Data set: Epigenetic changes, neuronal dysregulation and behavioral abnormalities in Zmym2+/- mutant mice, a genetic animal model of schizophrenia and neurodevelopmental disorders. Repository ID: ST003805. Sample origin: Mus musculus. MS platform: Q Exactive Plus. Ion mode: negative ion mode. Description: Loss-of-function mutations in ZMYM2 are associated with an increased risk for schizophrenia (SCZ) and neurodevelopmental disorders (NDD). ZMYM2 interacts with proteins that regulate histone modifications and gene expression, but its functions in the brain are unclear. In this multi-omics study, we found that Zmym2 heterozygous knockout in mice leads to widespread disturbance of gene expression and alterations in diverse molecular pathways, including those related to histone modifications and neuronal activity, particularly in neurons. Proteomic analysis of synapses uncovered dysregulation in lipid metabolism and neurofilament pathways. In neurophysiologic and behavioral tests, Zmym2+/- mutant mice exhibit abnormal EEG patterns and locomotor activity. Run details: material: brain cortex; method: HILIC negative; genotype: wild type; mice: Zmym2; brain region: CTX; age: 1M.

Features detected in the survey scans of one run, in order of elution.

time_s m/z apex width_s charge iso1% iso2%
166 265.103 3.5e5 18 - - -
166 179.067 5.7e5 11 - - -
166 310.126 4.9e5 7 - - -
166 130.057 1.5e5 5 - - -
166 179.072 2.1e5 7 - - -
166 179.050 1.3e6 3 - - -
166 131.066 1.1e6 3 1 10 -
166 390.255 1.3e5 12 - - -
166 73.120 1.3e5 9 - - -
167 284.111 1.5e5 9 - - -
168 75.009 3.0e5 13 - - -
168 130.067 1.8e5 6 - - -
168 528.310 1.1e6 5 1 28 7
169 71.014 4.3e5 5 - - -
169 97.030 4.1e5 3 - - -
169 747.521 3.3e5 4 1 49 -
169 462.300 7.0e5 5 - - -
169 131.059 3.2e5 11 - - -
169 464.316 3.8e5 4 1 31 -
170 116.035 2.6e5 8 - - -
170 179.072 1.4e5 2 - - -
170 523.271 1.4e5 2 - - -
170 76.970 6.9e5 5 - - -
170 463.303 2.2e5 4 - - -
171 390.269 2.4e5 4 1 41 -
171 437.287 1.7e5 4 - - -
171 97.988 1.0e6 2 - - -
171 261.132 4.2e5 8 1 11 -
171 392.202 3.7e5 6 - - -
171 90.045 3.4e5 9 - - -
171 476.279 1.9e5 3 - - -
171 434.238 1.5e5 3 - - -
171 436.284 6.7e5 4 - - -
172 364.232 6.1e5 16 - - -
172 388.254 3.6e5 4 1 25 -
172 76.970 6.7e5 2 - - -
172 299.088 4.4e5 16 - - -
172 283.030 2.9e5 11 - - -
172 174.059 1.7e5 17 - - -
172 430.149 1.6e5 7 - - -
172 450.263 1.6e5 4 - - -
172 410.238 6.2e5 4 1 32 -
173 76.970 1.0e6 3 - - -
173 362.238 5.5e5 4 1 20 -
174 75.009 1.6e5 6 - - -
174 451.284 3.3e5 4 - - -
174 99.009 3.3e5 2 - - -
174 97.028 3.2e5 7 - - -
174 98.025 1.7e5 13 - - -
174 149.995 1.6e5 18 - - -
174 435.289 7.5e5 4 1 22 -
174 94.981 6.6e5 4 - - -
175 449.268 2.0e5 3 - - -
175 241.092 9.6e5 18 - - -
175 116.067 1.5e5 2 - - -
175 291.200 1.4e5 4 - - -
175 339.201 2.6e5 5 1 23 -
175 589.218 2.0e5 6 - - -
176 94.981 5.7e5 1 - - -
176 97.988 1.1e6 7 - - -
176 284.118 7.2e5 18 1 12 -
176 160.912 6.6e5 42 - - -
176 423.253 4.8e5 4 1 23 -
176 99.009 2.2e5 2 - - -
176 117.075 1.4e6 6 1 8 -
176 407.258 1.0e6 4 - - -
176 325.185 6.3e5 4 1 20 -
176 95.997 4.4e5 11 - - -
176 134.000 3.3e5 23 - - -
176 433.274 3.1e5 4 1 30 -
176 277.185 1.6e5 4 - - -
177 76.970 1.1e6 2 - - -
177 94.981 6.6e5 2 - - -
177 158.912 7.7e5 39 - - -
177 452.110 1.4e5 6 - - -
178 408.261 2.2e5 4 - - -
178 312.173 1.4e5 4 - - -
178 453.106 4.5e5 6 - - -
178 126.003 1.4e5 4 - - -
178 215.040 1.0e6 9 1 5 -
178 173.018 3.9e5 8 - - -
178 188.021 2.4e5 7 - - -
179 311.169 7.7e5 4 - - -
179 94.981 6.1e5 1 - - -
179 197.030 1.3e5 8 - - -
179 76.970 1.0e6 2 - - -
179 90.986 2.6e5 12 - - -
179 169.963 2.1e5 10 - - -
179 174.962 1.3e5 9 - - -
180 155.947 8.7e5 12 - - -
180 393.085 1.8e5 4 1 19 -
180 156.944 5.6e5 11 - - -
180 297.154 3.2e5 4 1 20 -
180 173.958 7.3e5 6 - - -
180 152.044 2.5e5 10 - - -
180 246.941 2.1e5 7 - - -
180 130.087 4.4e5 2 - - -
180 122.976 2.8e5 11 - - -
180 75.009 1.3e5 11 - - -
181 76.970 9.9e5 2 - - -
181 95.997 4.8e5 5 - - -
181 97.988 1.4e6 8 - - -
181 188.971 2.5e5 11 - - -
181 170.960 1.4e5 10 - - -
181 187.973 3.4e5 11 1 19 -
181 367.359 2.0e5 4 - - -
181 126.003 1.4e5 9 - - -
182 155.010 1.5e6 25 - - -
182 285.047 3.9e5 11 - - -
182 127.015 1.5e5 18 - - -
182 200.990 4.7e5 13 - - -
182 112.052 1.6e6 6 - - -
182 184.025 1.7e5 16 - - -
183 128.035 5.1e5 2 - - -
184 95.997 5.0e5 4 - - -
184 220.119 1.6e5 6 - - -
184 112.986 5.1e5 4 - - -
184 130.087 4.0e5 8 - - -
184 435.137 3.6e5 8 - - -
184 141.017 9.3e5 43 - - -
184 365.343 4.2e5 4 1 38 -
184 339.328 3.1e5 4 1 23 -
185 92.025 7.5e5 2 - - -
185 183.018 2.6e5 18 - - -
185 364.088 2.5e5 5 - - -
185 412.211 1.3e5 3 - - -
185 511.305 1.3e5 2 - - -
185 482.121 1.1e6 9 - - -
185 337.312 1.0e6 4 1 25 -
185 484.120 8.0e5 9 - - -
185 359.296 7.5e5 4 1 33 -
185 355.265 6.3e5 4 1 27 -
185 351.327 1.4e5 2 - - -
185 150.042 8.7e5 4 - - -
185 146.082 6.4e5 8 - - -
185 335.297 2.5e5 3 - - -
185 501.199 1.9e5 5 - - -
185 357.280 4.1e5 4 1 27 -
185 304.254 1.6e5 2 - - -
185 145.014 1.5e5 2 - - -
186 76.970 7.6e5 6 - - -
186 485.122 2.4e5 7 - - -
186 299.260 2.1e5 4 - - -
186 333.281 4.7e5 4 1 36 -
186 92.025 1.6e6 2 - - -
186 195.139 1.0e6 4 1 17 -
186 330.253 9.2e5 5 - - -
186 239.129 8.5e5 4 1 23 -
186 150.042 8.4e5 1 - - -
186 555.274 8.1e5 4 1 27 -
186 409.237 6.6e5 4 1 34 -
186 328.217 2.0e5 2 - - -
187 229.196 4.6e5 4 - - -
187 87.009 2.4e5 4 - - -
187 78.724 1.3e5 3 - - -
187 311.296 5.2e5 4 - - -
187 102.056 3.0e5 4 - - -
187 177.165 1.5e5 3 - - -
187 502.201 1.3e5 3 - - -
187 422.100 5.8e5 7 - - -
187 326.658 4.4e5 4 - - -
187 197.155 4.2e5 4 - - -
187 327.805 4.0e5 4 1 34 -
187 81.810 2.2e5 4 - - -
187 191.181 2.0e5 2 - - -
187 157.013 1.6e5 3 - - -
187 160.062 1.5e5 3 - - -
187 241.145 4.4e5 3 - - -
187 325.218 3.5e5 3 - - -
187 440.106 2.1e5 3 - - -
188 150.042 5.9e5 2 - - -
188 531.273 2.4e5 3 - - -
188 302.894 2.3e5 4 - - -
188 509.289 4.5e5 5 1 47 -
188 483.273 3.5e5 5 - - -
188 297.281 2.6e5 3 - - -
188 302.720 1.5e6 4 1 24 -
188 75.810 7.2e5 4 - - -
188 303.753 3.2e5 4 - - -
188 292.892 2.1e5 10 - - -
188 76.061 1.7e5 3 - - -
188 174.089 1.5e5 3 - - -
188 173.018 1.3e5 2 - - -
188 303.743 1.1e6 4 1 18 -
188 73.030 3.4e5 12 - - -
188 451.091 3.0e5 14 - - -
188 407.282 2.5e5 4 - - -
188 301.954 1.8e5 2 - - -
188 205.196 1.8e5 5 - - -
189 302.221 4.8e5 4 - - -
189 295.265 4.4e5 3 - - -
189 271.228 4.0e5 3 - - -
189 73.120 2.4e5 3 - - -
189 365.268 7.2e5 4 - - -
189 304.222 3.8e5 4 - - -
189 303.573 2.7e5 4 - - -
189 298.247 2.3e5 4 - - -
189 72.984 2.0e5 3 - - -
189 306.243 5.9e5 5 - - -
189 70.817 2.1e5 3 - - -
